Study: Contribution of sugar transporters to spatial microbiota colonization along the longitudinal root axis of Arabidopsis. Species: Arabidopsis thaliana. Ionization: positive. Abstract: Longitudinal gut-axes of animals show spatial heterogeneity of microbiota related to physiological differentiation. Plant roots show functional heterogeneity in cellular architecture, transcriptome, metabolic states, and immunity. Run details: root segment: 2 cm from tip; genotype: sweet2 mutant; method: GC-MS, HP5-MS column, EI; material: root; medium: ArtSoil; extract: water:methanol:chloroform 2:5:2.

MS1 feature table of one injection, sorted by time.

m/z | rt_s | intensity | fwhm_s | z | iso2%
265.0 | 358 | 4.7e3 | 1 | 1 | 20
176.9 | 358 | 4.5e3 | 1 | 1 | 27
203.0 | 358 | 2.5e3 | 1 | - | -
210.9 | 358 | 2.3e3 | 1 | - | -
205.0 | 358 | 2.2e3 | 2 | - | -
249.0 | 358 | 2.1e3 | 1 | - | -
162.9 | 358 | 1.8e3 | 1 | 1 | -
164.9 | 358 | 1.5e3 | 1 | - | -
264.0 | 358 | 1.5e3 | 1 | - | -
140.0 | 358 | 1.5e3 | 3 | - | -
174.9 | 358 | 1.5e3 | 2 | - | -
154.0 | 359 | 3.3e3 | 1 | - | -
154.9 | 359 | 1.1e3 | 2 | - | -
115.0 | 360 | 5.2e3 | 2 | - | -
113.1 | 360 | 4.6e3 | 2 | - | -
171.1 | 360 | 4.6e3 | 1 | 1 | 19
156.9 | 362 | 1.0e3 | 2 | - | -
129.0 | 363 | 1.1e3 | 5 | - | -
174.0 | 365 | 6.7e3 | 1 | 1 | 10
228.0 | 366 | 5.8e3 | 1 | 1 | 9
111.0 | 367 | 1.5e3 | 2 | - | -
128.1 | 367 | 5.5e3 | 2 | - | -
97.0 | 367 | 5.1e3 | 2 | - | -
66.9 | 367 | 2.7e3 | 10 | - | -
95.0 | 367 | 2.0e3 | 2 | - | -
129.0 | 367 | 1.1e3 | 2 | - | -
98.1 | 368 | 4.2e3 | 2 | - | -
166.0 | 368 | 3.3e3 | 1 | - | -
99.1 | 369 | 4.5e3 | 2 | - | -
83.0 | 369 | 2.5e3 | 3 | - | -
68.0 | 369 | 1.2e3 | 4 | - | -
155.0 | 369 | 9.9e2 | 1 | - | -
170.1 | 369 | 1.7e3 | 1 | - | -
174.1 | 370 | 9.0e3 | 1 | - | -
112.1 | 370 | 4.0e3 | 3 | - | -
175.0 | 370 | 3.1e3 | 2 | - | -
176.0 | 370 | 2.0e3 | 1 | - | -
177.0 | 370 | 8.3e3 | 1 | - | -
280.1 | 370 | 8.2e3 | 1 | - | -
140.0 | 370 | 6.8e3 | 1 | - | -
281.0 | 370 | 5.3e3 | 2 | 1 | -
119.0 | 370 | 5.2e3 | 2 | - | -
96.0 | 370 | 4.8e3 | 2 | - | -
203.0 | 370 | 3.8e3 | 1 | 1 | -
211.0 | 370 | 3.8e3 | 1 | 1 | -
248.0 | 370 | 3.7e3 | 1 | - | -
249.0 | 370 | 3.7e3 | 1 | 1 | 15
162.9 | 370 | 3.6e3 | 1 | 1 | -
124.0 | 370 | 3.1e3 | 1 | - | -
299.0 | 370 | 2.8e3 | 1 | 1 | -
177.9 | 370 | 2.3e3 | 1 | - | -
164.9 | 370 | 2.2e3 | 1 | - | -
178.9 | 370 | 2.0e3 | 2 | - | -
160.9 | 370 | 1.7e3 | 2 | - | -
119.9 | 370 | 1.4e3 | 2 | - | -
156.0 | 370 | 1.1e3 | 2 | - | -
158.9 | 370 | 1.1e3 | 2 | - | -
124.8 | 370 | 1.1e3 | 2 | - | -
82.0 | 370 | 1.1e3 | 3 | - | -
265.0 | 370 | 7.3e3 | 1 | 1 | 15
205.0 | 370 | 4.4e3 | 1 | - | -
145.0 | 370 | 3.5e3 | 2 | - | -
140.9 | 370 | 2.2e3 | 2 | - | -
116.0 | 370 | 1.3e3 | 8 | - | -
232.9 | 370 | 1.2e3 | 1 | 1 | -
221.0 | 370 | 9.7e2 | 2 | - | -
185.0 | 371 | 6.5e3 | 2 | - | -
146.1 | 371 | 4.4e3 | 2 | - | -
187.1 | 371 | 3.6e3 | 2 | 1 | -
186.0 | 371 | 2.7e3 | 2 | - | -
256.0 | 371 | 2.0e3 | 1 | 1 | -
104.0 | 371 | 3.3e3 | 2 | - | -
114.0 | 371 | 1.4e3 | 4 | - | -
99.1 | 372 | 2.2e3 | 2 | - | -
112.0 | 372 | 2.2e3 | 1 | - | -
84.1 | 373 | 4.1e3 | 2 | - | -
113.1 | 373 | 4.1e3 | 2 | - | -
100.0 | 373 | 6.2e3 | 2 | - | -
93.9 | 373 | 9.8e2 | 2 | - | -
101.0 | 373 | 5.0e3 | 2 | - | -
102.0 | 373 | 4.5e3 | 2 | - | -
193.0 | 373 | 4.2e3 | 1 | 1 | -
115.0 | 373 | 3.7e3 | 2 | - | -
129.0 | 373 | 3.3e3 | 2 | - | -
88.9 | 373 | 2.8e3 | 2 | - | -
203.0 | 373 | 2.1e3 | 1 | 1 | -
175.0 | 373 | 2.1e3 | 2 | - | -
228.0 | 374 | 1.0e3 | 2 | - | -
285.0 | 376 | 1.2e3 | 2 | - | -
174.0 | 376 | 8.0e3 | 1 | - | -
189.0 | 376 | 1.0e3 | 2 | - | -
170.0 | 377 | 1.0e3 | 2 | - | -
221.0 | 377 | 4.2e3 | 1 | 1 | 15
242.0 | 377 | 1.6e3 | 1 | - | -
120.9 | 377 | 1.3e3 | 2 | - | -
251.0 | 378 | 2.6e3 | 2 | 1 | -
197.0 | 378 | 2.3e3 | 1 | - | -
145.0 | 379 | 2.1e3 | 1 | - | -
83.0 | 379 | 1.8e3 | 2 | - | -
115.9 | 379 | 1.7e3 | 3 | - | -
129.0 | 379 | 3.3e3 | 2 | - | -
120.0 | 381 | 1.8e3 | 2 | - | -
105.0 | 381 | 4.7e3 | 3 | - | -
95.0 | 382 | 1.6e3 | 2 | - | -
152.9 | 382 | 1.3e3 | 1 | - | -
66.9 | 382 | 3.4e3 | 2 | - | -
161.0 | 382 | 6.8e3 | 1 | 1 | 11
81.0 | 382 | 3.3e3 | 2 | - | -
281.1 | 383 | 3.4e3 | 2 | 1 | -
237.0 | 383 | 1.8e3 | 1 | - | -
209.0 | 383 | 2.6e3 | 2 | - | -
193.0 | 383 | 2.5e3 | 1 | - | -
157.0 | 383 | 1.1e3 | 2 | - | -
238.0 | 383 | 1.0e3 | 1 | 1 | -
141.0 | 383 | 9.7e2 | 2 | - | -
123.9 | 385 | 2.2e3 | 1 | - | -
122.9 | 385 | 1.2e3 | 2 | - | -
173.1 | 386 | 3.9e3 | 1 | - | -
66.9 | 387 | 2.0e3 | 5 | - | -
83.0 | 387 | 4.4e3 | 1 | - | -
129.0 | 387 | 3.1e3 | 2 | - | -
159.0 | 387 | 1.4e3 | 2 | - | -
145.0 | 388 | 7.5e3 | 1 | - | -
117.0 | 388 | 7.2e3 | 2 | - | -
160.1 | 388 | 6.6e3 | 2 | 1 | 9
98.1 | 388 | 5.2e3 | 1 | - | -
146.1 | 388 | 4.7e3 | 2 | - | -
144.0 | 388 | 3.2e3 | 2 | - | -
99.1 | 388 | 1.6e3 | 2 | - | -
154.0 | 390 | 4.5e3 | 1 | 1 | -
170.0 | 391 | 6.2e3 | 1 | 1 | -
146.1 | 391 | 3.7e3 | 2 | - | -
120.0 | 391 | 2.3e3 | 2 | - | -
143.9 | 391 | 1.0e3 | 1 | - | -
217.0 | 391 | 2.9e3 | 1 | 1 | 13
102.0 | 391 | 2.4e3 | 2 | - | -
227.9 | 394 | 1.0e3 | 1 | - | -
95.0 | 394 | 1.4e3 | 3 | - | -
173.0 | 394 | 1.2e3 | 2 | - | -
68.0 | 394 | 1.4e3 | 2 | - | -
115.0 | 397 | 7.1e3 | 2 | - | -
109.1 | 397 | 4.9e3 | 1 | - | -
146.1 | 397 | 4.5e3 | 3 | - | -
111.0 | 397 | 4.4e3 | 2 | - | -
66.9 | 397 | 3.6e3 | 3 | - | -
129.0 | 397 | 8.2e3 | 1 | - | -
143.0 | 397 | 6.3e3 | 2 | - | -
160.1 | 397 | 5.5e3 | 1 | - | -
173.0 | 397 | 3.5e3 | 2 | - | -
144.0 | 397 | 2.3e3 | 1 | - | -
95.0 | 397 | 2.2e3 | 2 | - | -
157.0 | 397 | 1.3e3 | 1 | - | -
161.0 | 398 | 1.3e3 | 2 | - | -
99.0 | 398 | 2.6e3 | 2 | - | -
112.1 | 398 | 1.8e3 | 2 | - | -
68.0 | 398 | 1.2e3 | 2 | - | -
70.0 | 398 | 7.7e3 | 2 | - | -
84.1 | 398 | 7.1e3 | 2 | - | -
98.0 | 398 | 2.1e3 | 2 | - | -
152.0 | 400 | 4.4e3 | 1 | - | -
274.0 | 400 | 3.1e3 | 1 | 1 | -
153.0 | 400 | 1.5e3 | 1 | - | -
89.0 | 401 | 3.2e3 | 2 | - | -
83.0 | 401 | 2.2e3 | 2 | - | -
111.1 | 401 | 1.7e3 | 2 | - | -
129.0 | 401 | 1.1e3 | 3 | - | -
112.1 | 401 | 2.7e3 | 2 | - | -
68.0 | 401 | 1.1e3 | 4 | - | -
192.0 | 401 | 9.7e2 | 2 | - | -
218.0 | 401 | 2.7e3 | 1 | 1 | -
93.8 | 401 | 1.4e3 | 2 | - | -
114.0 | 401 | 1.1e3 | 2 | - | -
190.1 | 402 | 4.7e3 | 1 | - | -
94.1 | 402 | 1.9e3 | 1 | - | -
100.0 | 402 | 4.2e3 | 2 | - | -
71.1 | 402 | 8.9e3 | 2 | - | -
85.1 | 402 | 5.4e3 | 2 | - | -
84.1 | 402 | 2.5e3 | 2 | - | -
99.0 | 402 | 1.2e3 | 2 | - | -
204.0 | 402 | 2.6e3 | 1 | 1 | 15
146.0 | 403 | 3.4e3 | 3 | - | -
85.0 | 407 | 2.6e3 | 3 | - | -
146.1 | 407 | 3.3e3 | 1 | - | -
154.9 | 407 | 2.1e3 | 2 | - | -
155.0 | 408 | 2.2e3 | 2 | - | -
183.1 | 410 | 1.1e3 | 2 | - | -
214.0 | 410 | 3.3e3 | 2 | 1 | -
169.9 | 410 | 1.5e3 | 2 | - | -
198.0 | 410 | 1.3e3 | 2 | - | -
119.9 | 410 | 1.4e3 | 2 | - | -
206.0 | 411 | 1.2e3 | 2 | - | -
105.0 | 412 | 6.5e3 | 3 | - | -
278.1 | 412 | 5.8e3 | 1 | 1 | 13
88.0 | 412 | 4.9e3 | 2 | - | -
209.0 | 412 | 2.4e3 | 2 | 1 | 19
151.0 | 412 | 2.3e3 | 2 | - | -
222.0 | 412 | 1.7e3 | 1 | - | -
332.1 | 412 | 7.8e3 | 1 | 1 | 13
221.0 | 412 | 6.0e3 | 1 | - | -
205.0 | 412 | 4.5e3 | 1 | - | -
192.9 | 412 | 1.6e3 | 2 | - | -
223.0 | 412 | 1.0e3 | 2 | - | -
177.0 | 412 | 1.0e3 | 1 | - | -
204.0 | 412 | 2.5e3 | 2 | - | -
104.0 | 412 | 1.8e3 | 3 | - | -
176.0 | 412 | 1.6e3 | 2 | - | -
123.1 | 413 | 7.4e3 | 1 | - | -
80.0 | 413 | 7.4e3 | 2 | - | -
94.0 | 413 | 6.6e3 | 2 | - | -
112.0 | 413 | 5.2e3 | 1 | - | -
108.0 | 413 | 5.1e3 | 2 | - | -
71.1 | 413 | 4.6e3 | 2 | - | -
140.1 | 413 | 3.1e3 | 1 | - | -
65.0 | 413 | 2.6e3 | 2 | - | -
113.0 | 413 | 2.4e3 | 2 | - | -
125.1 | 413 | 2.0e3 | 2 | - | -
168.1 | 413 | 1.6e3 | 2 | - | -
153.0 | 413 | 1.1e3 | 2 | - | -
138.1 | 413 | 8.4e3 | 2 | - | -
141.1 | 413 | 7.5e3 | 1 | 1 | -
68.0 | 413 | 5.6e3 | 1 | - | -
93.0 | 413 | 5.2e3 | 2 | - | -
111.1 | 413 | 4.9e3 | 2 | - | -
101.0 | 413 | 3.8e3 | 2 | - | -
121.0 | 413 | 3.3e3 | 2 | - | -
114.0 | 413 | 2.5e3 | 2 | - | -
109.1 | 413 | 2.4e3 | 2 | - | -
197.9 | 414 | 1.1e3 | 1 | - | -
199.9 | 414 | 1.2e3 | 2 | - | -
192.9 | 415 | 2.2e3 | 2 | 1 | -
249.0 | 415 | 2.2e3 | 2 | 1 | -
325.1 | 415 | 7.4e3 | 1 | - | -
265.0 | 415 | 3.5e3 | 2 | 1 | -
327.0 | 415 | 1.9e3 | 2 | 1 | -
326.1 | 415 | 2.7e3 | 1 | - | -
129.0 | 416 | 4.1e3 | 2 | - | -
138.1 | 417 | 8.6e3 | 1 | - | -
122.1 | 417 | 7.7e3 | 1 | - | -
123.1 | 417 | 7.1e3 | 1 | - | -
141.1 | 417 | 6.9e3 | 1 | - | -
112.1 | 417 | 5.4e3 | 1 | - | -
93.0 | 417 | 5.1e3 | 2 | - | -
108.0 | 417 | 5.0e3 | 2 | - | -
101.0 | 417 | 3.6e3 | 2 | - | -
65.0 | 417 | 2.5e3 | 1 | - | -
95.1 | 417 | 8.1e3 | 1 | - | -
80.0 | 417 | 7.5e3 | 2 | - | -
94.0 | 417 | 6.8e3 | 1 | - | -
111.0 | 417 | 4.7e3 | 2 | - | -
121.1 | 417 | 3.3e3 | 1 | - | -
182.1 | 419 | 2.5e3 | 2 | - | -
168.0 | 419 | 2.1e3 | 2 | - | -
113.0 | 419 | 8.6e3 | 2 | - | -
120.0 | 419 | 2.4e3 | 2 | - | -
109.0 | 419 | 5.3e3 | 2 | - | -
114.0 | 419 | 4.1e3 | 2 | - | -
112.0 | 419 | 3.0e3 | 2 | - | -
195.0 | 419 | 2.6e3 | 2 | - | -
252.0 | 419 | 2.5e3 | 2 | - | -
144.0 | 419 | 1.6e3 | 3 | - | -
197.0 | 419 | 1.3e3 | 2 | - | -
158.9 | 419 | 1.1e3 | 2 | - | -
210.0 | 420 | 9.0e3 | 2 | - | -
68.0 | 420 | 8.4e3 | 2 | - | -
171.0 | 420 | 7.6e3 | 3 | 1 | -
212.1 | 420 | 6.3e3 | 2 | 1 | -
143.0 | 420 | 5.2e3 | 2 | - | -
156.0 | 420 | 4.0e3 | 2 | 1 | 27
220.0 | 420 | 3.6e3 | 2 | - | -
99.0 | 420 | 2.9e3 | 3 | - | -
102.0 | 420 | 2.7e3 | 3 | - | -
161.0 | 420 | 2.3e3 | 2 | - | -
206.0 | 420 | 1.8e3 | 2 | - | -
167.0 | 420 | 1.5e3 | 2 | - | -
196.0 | 420 | 1.4e3 | 2 | - | -
181.0 | 420 | 1.4e3 | 2 | - | -
141.0 | 420 | 1.3e3 | 2 | - | -
176.9 | 420 | 1.1e3 | 3 | - | -
162.0 | 420 | 1.0e3 | 2 | - | -
219.0 | 420 | 2.3e3 | 1 | - | -
174.9 | 420 | 2.3e3 | 1 | - | -
190.0 | 420 | 3.6e3 | 2 | - | -
146.1 | 421 | 4.0e3 | 2 | - | -
173.0 | 421 | 5.6e3 | 2 | 1 | -
145.0 | 421 | 4.8e3 | 1 | - | -
152.9 | 421 | 1.6e3 | 3 | - | -
125.0 | 422 | 7.0e3 | 2 | - | -
169.0 | 422 | 5.0e3 | 2 | - | -
221.0 | 422 | 5.9e3 | 1 | 1 | 14
162.0 | 422 | 3.3e3 | 1 | - | -
95.0 | 422 | 2.3e3 | 2 | - | -
205.0 | 423 | 5.4e3 | 1 | - | -
332.0 | 423 | 2.9e3 | 1 | 1 | 15
240.0 | 423 | 1.5e3 | 1 | - | -
165.9 | 423 | 1.0e3 | 1 | - | -
341.0 | 424 | 2.6e3 | 1 | 1 | 22
122.0 | 424 | 2.0e3 | 2 | - | -
150.0 | 425 | 8.5e3 | 2 | - | -
65.0 | 425 | 1.3e3 | 3 | - | -
137.0 | 427 | 2.5e3 | 2 | - | -
151.0 | 428 | 8.4e3 | 2 | - | -
189.1 | 428 | 8.0e3 | 2 | - | -
165.0 | 428 | 6.0e3 | 2 | 1 | -
143.0 | 428 | 5.7e3 | 2 | - | -
127.9 | 428 | 2.6e3 | 2 | - | -
173.0 | 428 | 2.1e3 | 1 | - | -
67.9 | 428 | 1.2e3 | 6 | - | -
129.0 | 428 | 5.6e3 | 2 | - | -
84.0 | 428 | 4.5e3 | 2 | - | -
308.1 | 428 | 1.0e3 | 1 | - | -
382.1 | 428 | 1.1e3 | 1 | 1 | -
233.1 | 428 | 1.0e3 | 1 | - | -
282.9 | 429 | 1.1e3 | 2 | - | -
177.0 | 429 | 5.6e3 | 2 | 1 | 25
281.0 | 429 | 4.8e3 | 2 | - | -
264.9 | 429 | 1.3e3 | 2 | - | -
359.0 | 429 | 1.1e3 | 2 | - | -
323.0 | 429 | 2.3e3 | 2 | - | -
252.9 | 429 | 2.1e3 | 2 | 1 | 22
170.0 | 429 | 2.0e3 | 2 | - | -
94.9 | 429 | 1.2e3 | 2 | - | -
324.9 | 429 | 1.2e3 | 2 | - | -
111.0 | 429 | 8.7e3 | 1 | - | -
154.0 | 429 | 2.8e3 | 2 | - | -
339.0 | 429 | 2.4e3 | 1 | 1 | -
249.0 | 429 | 2.4e3 | 2 | 1 | -
250.9 | 429 | 2.4e3 | 2 | 1 | -
109.0 | 429 | 2.4e3 | 2 | - | -
83.0 | 429 | 1.9e3 | 2 | - | -
125.0 | 429 | 1.6e3 | 1 | - | -
258.0 | 429 | 1.2e3 | 1 | - | -
142.0 | 430 | 8.4e3 | 3 | - | -
112.0 | 430 | 3.3e3 | 2 | - | -
98.1 | 430 | 3.7e3 | 2 | - | -
66.9 | 431 | 2.4e3 | 7 | - | -
175.0 | 431 | 1.0e3 | 2 | - | -
101.0 | 432 | 8.8e3 | 2 | - | -
116.1 | 432 | 5.1e3 | 2 | - | -
173.0 | 432 | 4.1e3 | 1 | - | -
160.0 | 432 | 2.3e3 | 2 | - | -
129.0 | 433 | 5.8e3 | 1 | - | -
99.0 | 433 | 3.2e3 | 2 | - | -
145.0 | 433 | 1.2e3 | 2 | - | -
68.0 | 433 | 1.1e3 | 4 | - | -
111.0 | 433 | 4.9e3 | 2 | - | -
82.0 | 433 | 1.7e3 | 3 | - | -
170.0 | 436 | 9.6e2 | 2 | - | -
165.0 | 437 | 1.6e3 | 2 | - | -
248.9 | 437 | 1.0e3 | 2 | - | -
338.9 | 437 | 9.6e2 | 1 | - | -
152.0 | 437 | 4.0e3 | 2 | 1 | -
167.0 | 437 | 1.5e3 | 2 | - | -
221.0 | 438 | 2.2e3 | 2 | 1 | -
192.9 | 438 | 1.2e3 | 2 | - | -
71.1 | 439 | 6.4e3 | 2 | - | -
99.0 | 439 | 1.8e3 | 2 | - | -
85.1 | 440 | 5.1e3 | 2 | - | -
199.9 | 440 | 1.3e3 | 2 | - | -
87.9 | 440 | 1.5e3 | 24 | - | -
171.9 | 440 | 1.0e3 | 1 | - | -
177.0 | 441 | 1.7e3 | 2 | - | -
116.0 | 441 | 4.1e3 | 2 | - | -
146.1 | 442 | 2.8e3 | 2 | - | -
115.0 | 442 | 8.1e3 | 2 | - | -
201.0 | 442 | 2.3e3 | 2 | - | -
114.0 | 442 | 2.0e3 | 2 | - | -
249.0 | 442 | 1.8e3 | 1 | 1 | -
160.0 | 442 | 1.2e3 | 2 | - | -
337.1 | 442 | 1.2e3 | 2 | - | -
95.0 | 443 | 1.6e3 | 2 | - | -
129.0 | 443 | 2.6e3 | 2 | - | -
159.0 | 443 | 1.0e3 | 1 | - | -
132.0 | 443 | 5.0e3 | 2 | - | -
145.0 | 443 | 1.6e3 | 2 | - | -
128.0 | 444 | 2.6e3 | 2 | - | -
357.0 | 445 | 2.1e3 | 1 | 1 | -
267.0 | 445 | 6.7e3 | 1 | 1 | 23
355.0 | 445 | 6.5e3 | 2 | 1 | -
68.0 | 446 | 1.1e3 | 4 | - | -
159.0 | 446 | 2.0e3 | 2 | - | -
114.0 | 446 | 2.2e3 | 1 | - | -
189.0 | 446 | 1.3e3 | 1 | - | -
188.0 | 446 | 4.9e3 | 1 | - | -
216.0 | 446 | 4.6e3 | 1 | 1 | 11
179.0 | 446 | 2.4e3 | 2 | - | -
146.1 | 447 | 5.0e3 | 2 | - | -
102.0 | 447 | 2.4e3 | 2 | - | -
116.0 | 447 | 2.0e3 | 2 | - | -
128.9 | 447 | 2.2e3 | 2 | - | -
98.0 | 447 | 1.9e3 | 2 | - | -
178.0 | 448 | 1.4e3 | 2 | - | -
165.0 | 448 | 6.1e3 | 1 | 1 | 12
106.0 | 448 | 3.9e3 | 2 | - | -
242.0 | 448 | 1.8e3 | 1 | - | -
84.0 | 448 | 1.5e3 | 3 | - | -
139.9 | 448 | 9.9e2 | 2 | - | -
195.0 | 448 | 2.2e3 | 1 | 1 | -
99.0 | 448 | 1.8e3 | 3 | - | -
82.1 | 448 | 1.4e3 | 4 | - | -
173.0 | 450 | 1.5e3 | 1 | - | -
